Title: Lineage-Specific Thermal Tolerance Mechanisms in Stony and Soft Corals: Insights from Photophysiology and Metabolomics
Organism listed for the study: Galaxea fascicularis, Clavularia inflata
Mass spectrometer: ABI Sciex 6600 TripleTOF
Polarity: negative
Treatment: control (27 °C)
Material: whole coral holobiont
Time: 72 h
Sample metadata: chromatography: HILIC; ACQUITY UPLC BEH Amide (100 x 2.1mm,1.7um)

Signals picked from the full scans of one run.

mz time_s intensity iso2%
331.264 42 3.6e7 -
227.056 42 2.0e7 -
120.009 43 9.6e7 -
150.056 43 2.7e7 -
116.929 43 2.4e7 -
303.233 44 8.5e8 3
209.057 44 2.5e9 1
228.051 44 8.5e7 -
561.123 44 3.5e7 -
789.555 44 3.1e7 15
210.054 44 2.1e7 -
301.217 45 2.0e8 -
400.125 45 9.6e7 -
327.233 45 8.4e7 -
281.249 45 6.0e7 6
279.233 46 1.4e8 3
283.264 46 1.1e8 -
214.072 46 7.3e7 -
200.020 46 1.6e7 -
255.233 47 5.7e8 2
275.202 47 2.2e8 2
277.217 47 1.8e8 -
112.040 47 6.9e7 -
122.025 47 3.3e7 -
293.114 47 3.2e7 -
386.109 47 1.4e7 -
85.004 47 1.1e8 -
253.217 47 1.1e8 5
97.029 47 3.3e7 -
83.025 47 2.7e7 -
392.146 47 2.6e7 -
92.025 47 2.4e7 -
143.035 47 2.0e7 -
149.995 48 4.6e7 -
116.929 48 2.9e7 -
126.970 48 2.4e7 -
241.217 48 2.1e7 -
251.202 48 2.0e7 -
249.186 48 1.9e7 -
227.202 49 1.7e8 -
195.041 49 1.1e8 -
165.067 49 3.2e7 -
464.168 49 1.5e7 -
80.917 49 1.5e7 -
431.293 49 3.7e8 4
225.186 49 5.8e7 -
373.275 49 2.1e7 -
124.004 49 2.0e7 -
417.278 50 2.8e8 4
317.212 50 5.8e7 -
313.104 50 1.5e7 -
403.262 51 2.7e9 2
80.917 51 3.4e8 -
106.981 51 1.2e8 4
617.321 51 3.8e7 -
267.269 51 3.4e7 -
601.326 51 2.4e7 7
199.170 51 1.9e7 -
389.246 51 1.7e8 -
273.186 51 4.7e7 -
224.024 51 4.5e7 6
441.322 51 2.0e7 -
229.196 51 1.5e7 -
276.983 52 4.4e7 107
80.917 53 2.2e9 -
78.919 53 1.7e9 -
80.917 55 2.5e9 -
78.919 55 2.3e9 -
267.983 55 2.4e7 95
160.843 55 1.4e7 -
80.917 56 2.4e9 -
180.842 57 5.6e7 -
292.978 57 3.4e8 100
178.844 57 5.6e7 -
78.919 58 2.2e9 -
319.228 58 4.5e7 -
80.917 59 2.0e9 -
264.983 59 1.4e7 -
393.301 61 3.5e7 -
417.241 61 2.1e7 -
544.386 61 1.4e7 -
85.004 62 8.8e7 -
275.077 62 1.8e7 -
135.945 63 3.8e7 -
122.025 63 2.2e7 -
335.223 63 1.1e8 -
177.034 63 5.3e7 -
865.513 63 1.8e7 21
210.008 64 2.7e7 13
564.331 64 2.4e7 -
116.929 65 4.0e7 -
90.010 65 3.2e7 -
137.941 65 1.6e7 -
433.309 65 9.0e7 5
83.025 65 2.7e7 -
195.041 65 1.8e7 -
182.997 65 1.6e7 -
365.269 66 4.8e7 -
419.293 67 1.9e8 4
505.203 67 2.4e7 -
405.277 67 5.8e9 3
619.337 67 1.1e8 11
594.342 68 3.8e7 8
605.321 68 2.6e7 8
592.327 68 1.8e7 -
391.262 69 1.1e9 3
377.246 69 4.3e8 3
159.030 69 5.4e7 -
553.269 70 1.1e8 6
169.051 71 5.8e7 -
765.483 71 4.7e7 15
763.468 71 4.6e7 -
122.976 71 2.9e7 -
83.025 71 2.8e7 -
92.025 71 2.5e7 -
126.971 71 2.5e7 -
793.514 71 1.8e7 18
214.072 72 3.7e7 -
117.019 73 2.4e7 -
138.056 73 1.6e7 -
331.079 76 4.3e7 3
276.047 76 1.7e7 -
87.009 76 1.6e7 -
117.019 77 3.9e7 -
306.083 78 2.4e7 -
89.024 80 6.9e7 -
117.019 80 3.8e7 -
92.025 81 2.4e7 -
664.428 82 2.3e7 10
117.019 85 3.4e7 -
159.030 86 1.2e8 1
351.218 86 3.4e7 3
347.073 86 2.2e7 3
292.042 86 1.8e7 -
229.047 86 1.4e7 -
503.326 92 1.3e8 5
111.020 92 6.5e7 -
476.315 92 4.0e7 4
92.025 92 2.5e7 -
124.004 92 1.7e7 -
85.004 92 1.0e8 -
163.018 92 7.1e7 5
136.007 92 6.0e7 5
116.929 92 4.3e7 -
85.004 96 1.1e8 -
83.025 96 2.7e7 -
92.025 96 2.5e7 -
399.141 96 2.6e7 -
253.093 97 1.5e7 -
275.202 98 2.5e7 -
572.417 99 1.9e7 -
460.284 99 1.6e7 -
544.386 102 4.2e7 -
103.004 102 2.5e7 -
75.009 104 5.9e7 -
648.397 104 3.5e7 -
85.004 108 1.0e8 -
92.025 108 2.6e7 -
83.025 108 2.6e7 -
126.970 108 1.7e7 -
103.004 111 4.9e7 -
103.004 113 1.6e8 -
71.014 113 1.7e7 -
340.899 115 2.1e7 -
75.009 115 6.3e7 -
886.626 115 2.6e7 14
292.913 115 1.5e7 100
292.067 116 5.4e8 2
103.004 116 2.2e8 1
251.052 116 3.1e7 -
224.033 117 1.5e8 31
196.065 117 1.2e8 4
101.024 117 1.0e8 -
161.046 117 7.1e7 -
782.616 117 5.0e7 14
300.076 117 4.2e7 5
143.035 117 3.7e7 -
221.067 117 3.4e7 -
71.014 117 3.2e7 -
248.078 117 2.7e7 -
73.029 117 1.8e7 -
305.176 117 4.6e7 -
231.062 117 4.2e7 5
287.165 117 2.4e7 -
678.444 117 1.8e7 10
97.029 117 1.8e7 -
574.433 118 8.6e7 8
204.051 118 2.5e7 -
305.088 118 2.5e7 -
96.960 118 2.0e7 -
188.057 118 1.9e7 -
768.600 118 1.5e7 12
131.035 118 1.4e7 -
113.024 119 4.9e7 -
95.952 119 2.1e7 -
182.049 119 2.9e8 5
351.218 119 1.8e7 -
560.417 120 4.9e7 8
71.014 120 2.8e7 -
239.071 120 1.9e7 -
256.086 120 1.8e7 -
650.412 120 1.6e7 11
726.553 121 4.8e7 11
546.401 121 2.9e8 7
505.341 121 3.7e7 5
92.025 122 2.9e7 -
212.002 123 1.3e8 4
94.981 123 3.3e7 -
83.025 123 2.8e7 -
712.537 123 2.7e7 14
215.002 123 2.0e8 4
532.386 123 3.4e7 5
242.013 124 5.1e7 -
230.013 124 2.0e7 -
85.004 125 1.2e8 -
245.013 125 7.3e7 5
166.018 125 1.9e7 -
274.003 125 1.7e7 -
518.370 125 1.4e7 -
83.025 125 3.0e7 -
193.029 126 1.6e7 -
184.025 127 4.4e7 -
85.004 128 1.2e8 -
408.040 130 1.4e7 -
83.025 132 3.0e7 -
680.514 132 2.3e7 16
92.025 135 3.3e7 -
183.103 139 1.4e7 -
854.628 142 6.0e7 12
780.591 142 4.8e7 13
837.613 142 4.1e7 15
696.509 142 2.7e7 12
750.545 143 7.1e7 25
453.370 143 3.9e7 4
83.025 143 2.6e7 -
840.614 143 1.7e7 -
480.381 144 7.3e7 5
248.080 144 1.8e7 -
826.598 144 1.4e7 13
858.610 144 1.6e7 19
466.365 145 1.9e7 -
85.004 146 1.2e8 -
452.350 146 7.0e7 4
425.339 146 4.0e7 -
92.025 146 3.6e7 -
83.025 146 3.0e7 -
957.557 147 1.8e7 22
79.030 148 1.4e7 -
91.030 148 1.8e7 -
438.334 148 1.4e7 6
85.004 149 1.1e8 -
92.025 149 3.5e7 -
667.205 153 1.9e7 25
217.003 155 2.1e7 -
201.026 155 2.0e7 15
168.034 156 6.4e7 5
481.258 156 2.8e7 -
254.070 156 1.6e7 -
180.034 156 8.2e7 4
92.025 158 3.6e7 -
462.299 158 1.5e7 -
991.519 159 2.1e8 -
993.532 160 3.1e8 47
90.010 160 1.6e7 -
555.285 161 6.9e8 6
965.503 161 1.6e8 -
431.167 161 2.6e7 -
385.125 161 2.0e7 -
92.928 161 2.0e7 -
967.517 162 2.9e8 59
224.033 162 5.0e7 35
643.161 162 7.2e7 51
947.548 163 1.7e7 59
945.532 163 1.6e7 -
943.518 163 1.5e7 -
92.928 164 3.3e7 -
94.925 164 2.2e7 -
134.047 165 1.6e7 -
144.870 165 1.5e7 -
196.029 166 1.1e8 5
527.254 166 2.3e7 -
146.867 167 1.5e7 -
279.039 169 2.4e7 31
83.025 169 1.8e7 -
555.285 169 1.3e8 7
132.886 172 2.9e7 -
135.031 173 1.8e8 -
240.028 173 8.5e7 34
128.892 173 7.2e7 107
87.009 173 3.4e7 -
159.030 173 3.2e7 -
92.025 173 2.7e7 -
85.004 175 6.9e7 -
353.233 178 2.5e7 -
85.004 179 7.3e7 -
327.233 180 3.8e7 2
596.336 181 1.5e8 37
546.344 181 1.2e8 8
83.025 181 3.0e7 -
492.346 183 2.5e7 -
85.004 183 7.3e7 -
180.030 183 5.3e7 -
226.072 183 3.8e7 -
167.046 183 2.2e7 -
478.331 184 1.8e7 5
175.025 185 4.6e8 1
131.035 185 2.5e7 -
464.315 186 2.2e8 4
204.051 186 1.7e7 -
130.889 187 6.0e7 -
134.895 187 2.2e7 -
180.016 187 1.7e7 -
450.299 187 1.8e7 -
85.004 188 1.1e8 -
83.025 188 3.8e7 -
92.025 188 2.9e7 -
134.895 189 2.1e7 -
252.951 190 2.2e7 47
195.005 191 4.5e7 -
92.025 191 2.8e7 -
494.362 193 6.5e7 5
568.399 193 3.2e7 7
641.503 193 2.1e7 13
92.025 193 3.1e7 -
91.030 193 1.4e7 -
71.014 194 1.4e7 -
448.320 195 1.4e7 4
85.004 196 9.7e7 -
466.331 198 4.0e7 4
180.030 201 2.7e7 -
226.072 201 2.1e7 -
83.025 210 2.6e7 -
226.072 211 1.4e7 -
155.002 213 5.4e7 5
122.025 214 1.7e7 -
85.004 217 8.3e7 -
441.370 219 7.7e7 5
92.025 221 2.8e7 -
427.354 221 1.6e7 5
413.339 223 6.1e7 4
182.049 232 3.7e7 4
92.025 236 2.7e7 -
182.049 240 4.4e7 5
256.086 240 1.4e7 5
92.025 240 2.7e7 -
83.025 240 2.4e7 -
224.033 242 1.3e8 32
226.072 242 1.2e8 1
180.030 242 1.2e8 1
149.995 242 5.7e7 5
197.808 242 4.9e7 -
195.811 242 4.0e7 -
112.040 242 2.8e7 -
486.250 242 2.7e7 -
199.805 242 2.3e7 -
126.970 242 2.2e7 34
120.009 242 2.2e7 -
212.056 242 1.4e7 -
83.025 253 2.4e7 -
85.004 253 8.6e7 -
92.025 253 2.9e7 -
83.025 263 2.5e7 -
333.050 264 1.5e7 4
92.025 267 2.5e7 -
92.025 272 2.6e7 -
83.025 272 2.4e7 -
85.004 274 8.1e7 -
182.032 275 1.4e7 -
197.808 278 2.3e8 48
195.811 278 1.8e8 -
201.026 278 1.4e8 -
226.072 278 1.1e8 -
217.003 278 1.0e8 2
180.030 278 1.0e8 -
149.995 278 5.5e7 4
224.033 278 4.4e7 -
160.842 278 3.7e7 -
162.839 278 3.6e7 -
184.010 278 2.9e7 -
126.970 278 2.6e7 31
201.802 278 2.3e7 -
486.250 278 2.2e7 -
203.023 278 1.9e7 6
202.026 278 1.5e7 7
112.040 278 1.5e7 -
226.030 278 1.5e7 -
212.056 278 1.4e7 -
259.013 280 1.5e7 -
92.025 288 2.4e7 -
154.018 289 3.5e7 6
128.035 289 7.4e7 -
124.007 290 2.7e7 -
218.103 293 3.1e8 1
176.093 293 2.5e7 -
92.025 297 2.3e7 -
144.067 301 4.2e7 -
85.004 307 5.8e7 -
92.025 307 2.4e7 -
85.004 310 6.1e7 -
172.109 310 2.6e7 -
